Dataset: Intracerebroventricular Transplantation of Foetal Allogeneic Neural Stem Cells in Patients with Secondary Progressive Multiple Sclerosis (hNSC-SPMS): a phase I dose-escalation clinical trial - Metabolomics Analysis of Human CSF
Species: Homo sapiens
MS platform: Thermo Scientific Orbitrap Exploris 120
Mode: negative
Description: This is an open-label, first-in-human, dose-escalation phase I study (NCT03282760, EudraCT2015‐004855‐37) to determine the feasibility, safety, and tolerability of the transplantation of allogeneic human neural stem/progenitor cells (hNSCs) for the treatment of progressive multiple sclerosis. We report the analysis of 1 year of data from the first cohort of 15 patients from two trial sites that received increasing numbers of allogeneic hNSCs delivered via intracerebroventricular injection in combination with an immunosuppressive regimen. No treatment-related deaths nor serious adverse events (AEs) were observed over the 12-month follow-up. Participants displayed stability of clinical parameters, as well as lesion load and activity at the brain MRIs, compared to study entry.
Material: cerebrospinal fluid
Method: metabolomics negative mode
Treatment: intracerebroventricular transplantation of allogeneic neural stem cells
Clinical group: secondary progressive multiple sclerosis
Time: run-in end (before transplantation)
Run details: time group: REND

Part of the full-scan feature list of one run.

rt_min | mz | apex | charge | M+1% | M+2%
2.22 | 544.0651 | 3.0e5 | - | - | -
2.22 | 618.4776 | 2.9e5 | - | - | -
2.22 | 451.0399 | 2.9e5 | - | - | -
2.22 | 593.3731 | 2.5e5 | - | - | -
2.22 | 701.5944 | 2.1e5 | - | - | -
2.22 | 279.1966 | 1.7e5 | - | - | -
2.22 | 421.2991 | 1.4e5 | - | - | -
2.22 | 155.8656 | 1.3e5 | - | - | -
2.22 | 871.6906 | 1.1e5 | - | - | -
2.22 | 303.0201 | 1.0e5 | - | - | -
2.22 | 344.1747 | 1.0e5 | - | - | -
2.22 | 212.8347 | 1.0e5 | - | - | -
2.22 | 953.1234 | 8.5e4 | - | - | -
2.22 | 481.1151 | 8.3e4 | - | - | -
2.23 | 269.2122 | 2.9e5 | - | - | -
2.23 | 353.1997 | 2.9e5 | - | - | -
2.23 | 377.0037 | 2.7e5 | - | - | -
2.23 | 361.2780 | 2.6e5 | - | - | -
2.23 | 92.9280 | 2.6e5 | - | - | -
2.23 | 385.2598 | 2.0e5 | - | - | -
2.23 | 393.1046 | 1.8e5 | - | - | -
2.23 | 381.1952 | 1.7e5 | - | - | -
2.23 | 284.9744 | 1.5e5 | - | - | -
2.23 | 153.8686 | 1.5e5 | - | - | -
2.23 | 348.2032 | 1.4e5 | - | - | -
2.23 | 343.2492 | 1.2e5 | - | - | -
2.23 | 466.3097 | 1.1e5 | - | - | -
2.23 | 940.1620 | 1.0e5 | - | - | -
2.23 | 585.5283 | 1.0e5 | - | - | -
2.23 | 506.1370 | 9.3e4 | - | - | -
2.23 | 579.3573 | 9.1e4 | - | - | -
2.23 | 277.0334 | 8.6e4 | - | - | -
2.23 | 353.2065 | 8.2e4 | - | - | -
2.23 | 173.8291 | 6.3e4 | - | - | -
2.23 | 374.0439 | 1.3e6 | - | - | -
2.23 | 375.0421 | 1.0e6 | - | - | -
2.23 | 311.2228 | 9.2e5 | 1 | 20 | -
2.23 | 405.2857 | 8.6e5 | 1 | 18 | -
2.23 | 240.0229 | 5.5e5 | - | - | -
2.23 | 315.2541 | 4.2e5 | - | - | -
2.23 | 225.1496 | 3.1e5 | - | - | -
2.23 | 426.1872 | 2.7e5 | - | - | -
2.23 | 329.2883 | 2.6e5 | - | - | -
2.23 | 617.4824 | 2.2e5 | - | - | -
2.23 | 226.0072 | 1.4e5 | - | - | -
2.23 | 397.2542 | 1.3e5 | - | - | -
2.23 | 512.3620 | 1.2e5 | - | - | -
2.23 | 932.1312 | 1.1e5 | - | - | -
2.23 | 817.1581 | 9.9e4 | - | - | -
2.23 | 955.1193 | 9.8e4 | - | - | -
2.23 | 221.0666 | 8.6e4 | - | - | -
2.23 | 646.1307 | 7.8e4 | - | - | -
2.23 | 367.2153 | 8.9e5 | 1 | 16 | -
2.23 | 225.0076 | 8.3e5 | - | - | -
2.23 | 259.1191 | 8.0e5 | - | - | -
2.23 | 136.8632 | 5.3e5 | - | - | -
2.23 | 241.0200 | 5.0e5 | - | - | -
2.23 | 430.8706 | 3.3e5 | - | - | -
2.23 | 155.8741 | 2.0e5 | - | - | -
2.23 | 381.2413 | 2.0e5 | - | - | -
2.23 | 132.9002 | 1.8e5 | - | - | -
2.23 | 142.0203 | 1.6e5 | - | - | -
2.23 | 331.0505 | 1.5e5 | - | - | -
2.23 | 450.2967 | 1.3e5 | - | - | -
2.23 | 392.2916 | 1.2e5 | - | - | -
2.23 | 372.2939 | 1.2e5 | - | - | -
2.23 | 112.9225 | 1.1e5 | - | - | -
2.23 | 526.2028 | 1.1e5 | - | - | -
2.23 | 857.0925 | 1.1e5 | - | - | -
2.23 | 519.1035 | 1.0e5 | - | - | -
2.23 | 363.1852 | 1.0e5 | - | - | -
2.23 | 477.3716 | 9.2e4 | - | - | -
2.23 | 501.1103 | 8.3e4 | - | - | -
2.23 | 487.4002 | 7.2e4 | - | - | -
2.24 | 226.9869 | 1.0e6 | - | - | -
2.24 | 389.0767 | 7.9e5 | - | - | -
2.24 | 339.1789 | 7.2e5 | - | - | -
2.24 | 319.1402 | 6.0e5 | - | - | -
2.24 | 665.4489 | 4.1e5 | - | - | -
2.24 | 127.0401 | 3.6e5 | - | - | -
2.24 | 342.1777 | 2.7e5 | - | - | -
2.24 | 381.0295 | 2.0e5 | - | - | -
2.24 | 404.2919 | 1.8e5 | - | - | -
2.24 | 427.1822 | 1.7e5 | - | - | -
2.24 | 614.3578 | 1.4e5 | - | - | -
2.24 | 401.1406 | 1.3e5 | - | - | -
2.24 | 183.1391 | 5.5e5 | - | - | -
2.24 | 449.0607 | 2.7e5 | - | - | -
2.24 | 577.0495 | 1.6e5 | - | - | -
2.24 | 147.9588 | 1.3e5 | - | - | -
2.25 | 243.1966 | 5.9e5 | - | - | -
2.25 | 451.0226 | 3.5e5 | - | - | -
2.25 | 301.0412 | 8.0e5 | - | - | -
2.26 | 317.0547 | 8.1e5 | - | - | -
2.26 | 225.0620 | 6.6e5 | - | - | -
2.26 | 379.2161 | 5.4e5 | - | - | -
2.26 | 125.8991 | 4.0e5 | - | - | -
2.26 | 216.8538 | 3.8e5 | - | - | -
2.26 | 136.8617 | 3.7e5 | - | - | -
2.26 | 611.3833 | 3.6e5 | - | - | -
2.26 | 161.9136 | 3.4e5 | - | - | -
2.26 | 408.2688 | 3.0e5 | - | - | -
2.26 | 209.0127 | 1.3e6 | - | - | -
2.26 | 311.1687 | 1.3e6 | - | - | -
2.26 | 485.0201 | 1.1e6 | - | - | -
2.26 | 433.0664 | 8.3e5 | - | - | -
2.26 | 528.0705 | 7.8e5 | - | - | -
2.26 | 125.9003 | 6.2e5 | - | - | -
2.26 | 302.9850 | 4.8e5 | - | - | -
2.26 | 112.9550 | 4.7e5 | - | - | -
2.26 | 433.0298 | 3.9e5 | - | - | -
2.26 | 619.2834 | 3.4e5 | - | - | -
2.26 | 536.3809 | 2.8e5 | - | - | -
2.26 | 511.0800 | 2.3e5 | - | - | -
2.27 | 343.1710 | 1.0e6 | - | - | -
2.27 | 89.0244 | 6.8e5 | - | - | -
2.27 | 511.3586 | 6.8e5 | - | - | -
2.27 | 510.3654 | 6.6e5 | - | - | -
2.27 | 931.1308 | 5.7e5 | - | - | -
2.27 | 525.2013 | 5.1e5 | - | - | -
2.27 | 929.1323 | 4.3e5 | 1 | 89 | -
2.27 | 94.9251 | 3.2e5 | - | - | -
2.27 | 403.2702 | 2.9e5 | - | - | -
2.27 | 275.0544 | 2.3e5 | - | - | -
2.27 | 301.0232 | 1.4e6 | - | - | -
2.27 | 275.0364 | 4.4e5 | - | - | -
2.27 | 119.9470 | 2.7e5 | - | - | -
2.27 | 201.9061 | 2.3e5 | - | - | -
2.28 | 147.9466 | 2.0e5 | - | - | -
2.28 | 417.3221 | 1.9e5 | - | - | -
2.28 | 471.0796 | 1.4e6 | - | - | -
2.28 | 743.1393 | 9.5e5 | 1 | 46 | -
2.28 | 507.0123 | 8.5e5 | - | - | -
2.28 | 581.1040 | 7.5e5 | - | - | -
2.28 | 509.0097 | 6.7e5 | 1 | 23 | -
2.28 | 479.1080 | 5.6e5 | - | - | -
2.28 | 503.0690 | 5.6e5 | - | - | -
2.28 | 226.9868 | 5.2e5 | - | - | -
2.28 | 116.9725 | 3.9e5 | - | - | -
2.28 | 457.0637 | 1.9e5 | - | - | -
2.28 | 689.2886 | 5.2e5 | - | - | -
2.28 | 493.1239 | 4.9e5 | - | - | -
2.28 | 118.9327 | 2.2e5 | - | - | -
2.28 | 473.0768 | 2.1e5 | - | - | -
2.28 | 340.2034 | 1.5e5 | - | - | -
2.28 | 284.2675 | 1.0e5 | - | - | -
2.28 | 256.8463 | 1.0e5 | - | - | -
2.29 | 325.1844 | 1.1e6 | - | - | -
2.29 | 595.1016 | 1.1e6 | 1 | 30 | 26
2.29 | 523.0620 | 9.7e5 | - | - | -
2.29 | 271.2279 | 9.5e5 | 1 | 18 | -
2.29 | 282.9950 | 6.9e5 | - | - | -
2.29 | 505.0516 | 5.9e5 | - | - | -
2.29 | 149.0096 | 4.9e5 | - | - | -
2.29 | 506.0512 | 3.8e5 | - | - | -
2.29 | 446.2424 | 3.7e5 | - | - | -
2.29 | 703.1619 | 3.4e5 | - | - | -
2.29 | 311.0629 | 3.2e5 | - | - | -
2.29 | 312.1721 | 2.8e5 | - | - | -
2.29 | 366.1632 | 2.2e5 | - | - | -
2.29 | 745.1183 | 2.0e5 | - | - | -
2.29 | 377.2995 | 1.8e5 | - | - | -
2.29 | 954.1227 | 1.6e5 | - | - | -
2.29 | 143.9914 | 1.2e5 | - | - | -
2.29 | 445.0847 | 1.2e6 | 1 | 28 | -
2.29 | 134.8661 | 1.1e6 | - | - | -
2.29 | 123.9021 | 9.7e5 | - | - | -
2.29 | 463.0953 | 8.7e5 | 1 | 31 | -
2.29 | 301.0058 | 8.1e5 | - | - | -
2.29 | 593.1223 | 5.4e5 | - | - | -
2.29 | 68.9958 | 4.4e5 | - | - | -
2.29 | 243.0357 | 4.1e5 | - | - | -
2.29 | 167.0201 | 3.8e5 | - | - | -
2.29 | 82.9541 | 3.2e5 | - | - | -
2.29 | 283.0496 | 2.9e5 | - | - | -
2.29 | 166.9937 | 2.7e5 | - | - | -
2.29 | 540.0930 | 2.3e5 | - | - | -
2.29 | 147.9589 | 1.8e5 | - | - | -
2.29 | 138.8601 | 1.6e5 | - | - | -
2.30 | 317.0723 | 9.1e5 | - | - | -
2.30 | 136.8632 | 8.8e5 | - | - | -
2.30 | 356.0844 | 7.3e5 | - | - | -
2.30 | 357.0138 | 4.8e5 | 1 | 37 | -
2.30 | 619.2830 | 4.7e5 | - | - | -
2.30 | 376.0740 | 4.3e5 | - | - | -
2.30 | 89.0421 | 2.4e5 | - | - | -
2.30 | 174.8872 | 2.0e5 | - | - | -
2.30 | 639.0312 | 6.7e5 | 1 | 40 | -
2.30 | 659.0267 | 1.5e5 | - | - | -
2.30 | 277.1844 | 1.4e5 | - | - | -
2.31 | 601.0570 | 1.2e6 | - | - | -
2.31 | 367.2130 | 1.1e6 | 1 | 23 | -
2.31 | 595.1196 | 9.3e5 | 1 | 39 | 23
2.31 | 662.0560 | 7.6e5 | 1 | 45 | -
2.31 | 391.0194 | 2.9e5 | - | - | -
2.31 | 594.1228 | 2.8e5 | - | - | -
2.31 | 953.1220 | 1.7e5 | - | - | -
2.31 | 427.1822 | 1.5e5 | - | - | -
2.31 | 417.2683 | 9.3e4 | - | - | -
2.31 | 451.2911 | 8.1e4 | - | - | -
